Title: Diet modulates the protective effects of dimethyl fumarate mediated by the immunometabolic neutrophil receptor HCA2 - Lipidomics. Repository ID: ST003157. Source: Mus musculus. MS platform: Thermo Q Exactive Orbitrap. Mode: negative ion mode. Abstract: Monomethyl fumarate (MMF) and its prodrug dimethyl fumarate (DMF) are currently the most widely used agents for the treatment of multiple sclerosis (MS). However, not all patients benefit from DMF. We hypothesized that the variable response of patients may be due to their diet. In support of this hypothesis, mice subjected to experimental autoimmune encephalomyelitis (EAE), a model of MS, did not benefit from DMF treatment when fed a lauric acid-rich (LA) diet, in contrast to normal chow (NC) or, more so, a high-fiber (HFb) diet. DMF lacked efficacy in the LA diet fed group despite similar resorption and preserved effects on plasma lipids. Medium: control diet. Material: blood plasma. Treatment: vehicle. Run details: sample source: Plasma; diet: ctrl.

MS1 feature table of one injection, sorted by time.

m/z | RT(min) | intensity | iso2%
974.6124 | 12.65 | 8.4e4 | -
862.6004 | 12.65 | 7.9e4 | -
1010.5558 | 12.70 | 6.1e5 | 17
908.6399 | 12.70 | 4.3e5 | -
610.5427 | 12.70 | 4.2e5 | -
1455.3791 | 12.70 | 4.2e5 | -
1078.5440 | 12.70 | 3.2e5 | -
564.5368 | 12.70 | 2.7e5 | -
2216.4610 | 12.70 | 2.7e5 | -
1523.3660 | 12.70 | 2.6e5 | -
637.5061 | 12.70 | 2.2e5 | -
1146.5319 | 12.70 | 1.9e5 | -
743.6081 | 12.75 | 6.2e5 | -
871.6219 | 12.75 | 5.5e5 | -
2242.4755 | 12.75 | 3.2e5 | 98
1584.9367 | 12.75 | 2.4e5 | -
884.5985 | 12.75 | 2.3e5 | -
939.6056 | 12.75 | 2.1e5 | -
1568.1871 | 12.75 | 1.9e5 | -
820.6108 | 12.75 | 1.5e5 | -
2311.4668 | 12.75 | 1.4e5 | -
1637.1860 | 12.75 | 1.2e5 | -
2379.4443 | 12.75 | 1.1e5 | -
1507.9076 | 12.75 | 8.5e4 | -
1837.1860 | 12.75 | 7.3e4 | -
794.5333 | 12.81 | 6.9e5 | -
1594.1978 | 12.81 | 6.4e5 | 62
1662.1855 | 12.81 | 4.6e5 | 55
888.5340 | 12.81 | 3.2e5 | -
1730.1737 | 12.81 | 3.1e5 | 62
756.5926 | 12.81 | 3.0e5 | -
956.5253 | 12.81 | 2.0e5 | -
1799.1618 | 12.81 | 1.8e5 | -
1143.7467 | 12.81 | 1.1e5 | -
864.6107 | 12.81 | 1.1e5 | -
1098.5427 | 12.81 | 9.3e4 | -
1727.2155 | 12.81 | 8.3e4 | -
876.6345 | 12.86 | 5.7e5 | 20
1540.1672 | 12.86 | 5.5e5 | 46
756.5557 | 12.86 | 5.5e5 | -
361.1636 | 12.86 | 5.5e5 | -
914.6132 | 12.86 | 4.3e5 | 19
794.5715 | 12.86 | 4.0e5 | -
832.5439 | 12.86 | 3.8e5 | -
1514.1519 | 12.86 | 3.4e5 | -
890.5688 | 12.86 | 2.7e5 | -
746.5165 | 12.86 | 2.4e5 | -
1486.9018 | 12.86 | 2.2e5 | -
1617.2540 | 12.86 | 2.2e5 | -
1609.1536 | 12.86 | 2.1e5 | -
982.5992 | 12.86 | 2.1e5 | -
1050.5869 | 12.86 | 2.0e5 | -
2543.7805 | 12.86 | 1.9e5 | -
1894.1681 | 12.86 | 1.9e5 | -
894.6195 | 12.86 | 1.7e5 | -
1591.2428 | 12.86 | 1.7e5 | -
1678.1643 | 12.86 | 1.4e5 | 71
1604.2180 | 12.86 | 1.3e5 | -
917.5864 | 12.86 | 1.3e5 | -
1659.2298 | 12.86 | 1.3e5 | -
1030.5551 | 12.86 | 1.2e5 | -
944.6177 | 12.86 | 1.2e5 | -
1769.2003 | 12.86 | 1.0e5 | 92
893.5728 | 12.86 | 6.6e4 | -
946.5830 | 12.86 | 5.7e4 | -
822.5818 | 12.92 | 5.9e5 | 46
971.6641 | 12.92 | 5.8e5 | 14
1824.1753 | 12.92 | 5.6e5 | 61
847.6258 | 12.92 | 5.2e5 | -
2431.8671 | 12.92 | 4.6e5 | -
869.6769 | 12.92 | 4.5e5 | -
978.5403 | 12.92 | 4.3e5 | 30
808.4448 | 12.92 | 4.2e5 | -
849.5947 | 12.92 | 3.9e5 | -
1046.5254 | 12.92 | 3.0e5 | 27
2498.8497 | 12.92 | 2.9e5 | -
2566.8436 | 12.92 | 2.7e5 | 105
855.7468 | 12.92 | 2.4e5 | -
2407.8091 | 12.92 | 2.3e5 | -
2475.7989 | 12.92 | 1.8e5 | -
773.5337 | 12.92 | 1.8e5 | -
1237.8162 | 12.92 | 1.7e5 | -
1633.2227 | 12.92 | 1.6e5 | -
992.5559 | 12.92 | 1.5e5 | -
768.5578 | 12.92 | 1.5e5 | -
846.5667 | 12.92 | 1.4e5 | -
2680.7550 | 12.92 | 1.3e5 | -
2546.7868 | 12.92 | 1.3e5 | -
1701.2141 | 12.92 | 1.3e5 | -
962.5687 | 12.92 | 1.2e5 | -
840.5735 | 12.92 | 1.2e5 | -
1747.1619 | 12.92 | 1.1e5 | -
1705.2021 | 12.92 | 9.6e4 | -
1841.1796 | 12.92 | 8.2e4 | -
2748.7483 | 12.92 | 7.4e4 | -
870.6234 | 12.97 | 7.6e5 | -
1666.3236 | 12.97 | 6.2e5 | 63
1847.2286 | 12.97 | 5.4e5 | 54
1734.3085 | 12.97 | 4.8e5 | 54
836.5816 | 12.97 | 3.6e5 | -
788.5622 | 12.97 | 3.1e5 | -
1001.5912 | 12.97 | 2.7e5 | -
937.6628 | 12.97 | 2.3e5 | -
913.6212 | 12.97 | 2.1e5 | -
1983.2043 | 12.97 | 2.0e5 | 61
899.6884 | 12.97 | 1.9e5 | -
1251.7902 | 12.97 | 1.8e5 | -
2658.8691 | 12.97 | 1.8e5 | -
845.6334 | 12.97 | 1.7e5 | -
2703.8153 | 12.97 | 1.7e5 | -
2522.9148 | 12.97 | 1.6e5 | -
2634.8227 | 12.97 | 1.4e5 | -
1839.2006 | 12.97 | 1.3e5 | -
1069.5744 | 12.97 | 1.2e5 | -
2611.7737 | 12.97 | 1.2e5 | -
1815.1485 | 12.97 | 7.5e4 | -
955.5893 | 12.97 | 7.0e4 | -
1915.2177 | 13.01 | 3.0e5 | 62
1892.1609 | 13.01 | 2.6e5 | -
1114.5117 | 13.01 | 2.0e5 | -
1802.3006 | 13.01 | 1.9e5 | 107
886.5995 | 13.01 | 1.9e5 | -
1960.1453 | 13.01 | 1.7e5 | 60
1051.5891 | 13.01 | 1.4e5 | -
1005.6532 | 13.01 | 1.3e5 | -
872.6527 | 13.01 | 1.2e5 | -
1870.2849 | 13.01 | 1.2e5 | -
981.6055 | 13.01 | 1.1e5 | -
1073.6365 | 13.01 | 1.1e5 | -
1182.5004 | 13.01 | 1.1e5 | -
2051.1842 | 13.01 | 1.0e5 | 79
786.6019 | 13.01 | 1.0e5 | -
2772.7973 | 13.01 | 8.9e4 | -
1137.5695 | 13.01 | 8.7e4 | -
1023.5739 | 13.01 | 8.7e4 | -
940.6339 | 13.01 | 8.3e4 | -
2028.1346 | 13.01 | 8.0e4 | -
2120.1864 | 13.01 | 7.8e4 | -
984.5688 | 13.01 | 7.3e4 | -
1172.5454 | 13.07 | 5.7e5 | 18
1127.6104 | 13.07 | 5.2e5 | 18
1195.5990 | 13.07 | 3.7e5 | -
909.6452 | 13.07 | 2.6e5 | -
958.5573 | 13.07 | 2.0e5 | 47
1263.5853 | 13.07 | 1.8e5 | -
1026.5440 | 13.07 | 1.7e5 | 46
1118.5747 | 13.07 | 1.6e5 | -
1094.5276 | 13.07 | 1.1e5 | -
1053.5598 | 13.07 | 1.1e5 | -
1049.5933 | 13.07 | 1.0e5 | -
1141.6273 | 13.07 | 1.0e5 | -
985.5732 | 13.07 | 1.0e5 | -
1906.1836 | 13.07 | 1.0e5 | -
1080.5985 | 13.07 | 9.6e4 | -
1148.5833 | 13.07 | 7.8e4 | -
861.6729 | 13.07 | 7.8e4 | -
2097.1240 | 13.07 | 6.9e4 | -
1076.6082 | 13.07 | 6.2e4 | -
1240.5321 | 13.12 | 3.2e5 | -
1308.5201 | 13.12 | 2.0e5 | -
1186.5642 | 13.12 | 1.3e5 | -
1376.5080 | 13.12 | 1.1e5 | -
1162.5162 | 13.12 | 8.1e4 | -
1121.5450 | 13.12 | 7.0e4 | -
1444.4978 | 13.12 | 6.7e4 | -
1322.5414 | 13.12 | 6.7e4 | -
1008.6219 | 13.12 | 6.7e4 | -
1399.5636 | 13.12 | 6.5e4 | -
1189.5322 | 13.12 | 5.8e4 | -
1010.5557 | 13.12 | 5.5e4 | -
1255.5567 | 13.12 | 4.9e4 | -
1390.5295 | 13.12 | 4.6e4 | -
896.6404 | 13.12 | 4.3e4 | -
780.6380 | 13.18 | 4.8e5 | -
718.5414 | 13.18 | 2.5e5 | -
1211.8032 | 13.18 | 2.0e5 | -
928.5714 | 13.18 | 1.8e5 | -
856.6108 | 13.18 | 1.6e5 | -
1165.7967 | 13.18 | 1.4e5 | -
1647.2358 | 13.18 | 1.0e5 | -
1714.2209 | 13.18 | 9.3e4 | -
996.5586 | 13.18 | 8.8e4 | -
1851.1955 | 13.18 | 8.4e4 | -
812.5846 | 13.18 | 5.8e4 | -
1919.1799 | 13.18 | 5.5e4 | -
2054.1561 | 13.18 | 4.6e4 | -
1986.1737 | 13.18 | 4.4e4 | -
1078.5484 | 13.18 | 4.3e4 | -
796.5504 | 13.22 | 7.8e5 | 13
798.6049 | 13.22 | 5.5e5 | -
864.5374 | 13.22 | 3.8e5 | -
932.5256 | 13.22 | 2.8e5 | -
1000.5130 | 13.22 | 1.8e5 | -
1068.5000 | 13.22 | 1.1e5 | -
1548.8790 | 13.22 | 1.0e5 | 109
872.6408 | 13.22 | 1.0e5 | -
1782.2065 | 13.22 | 8.9e4 | -
786.5259 | 13.22 | 7.0e4 | -
819.6207 | 13.22 | 7.0e4 | -
916.5819 | 13.22 | 5.8e4 | -
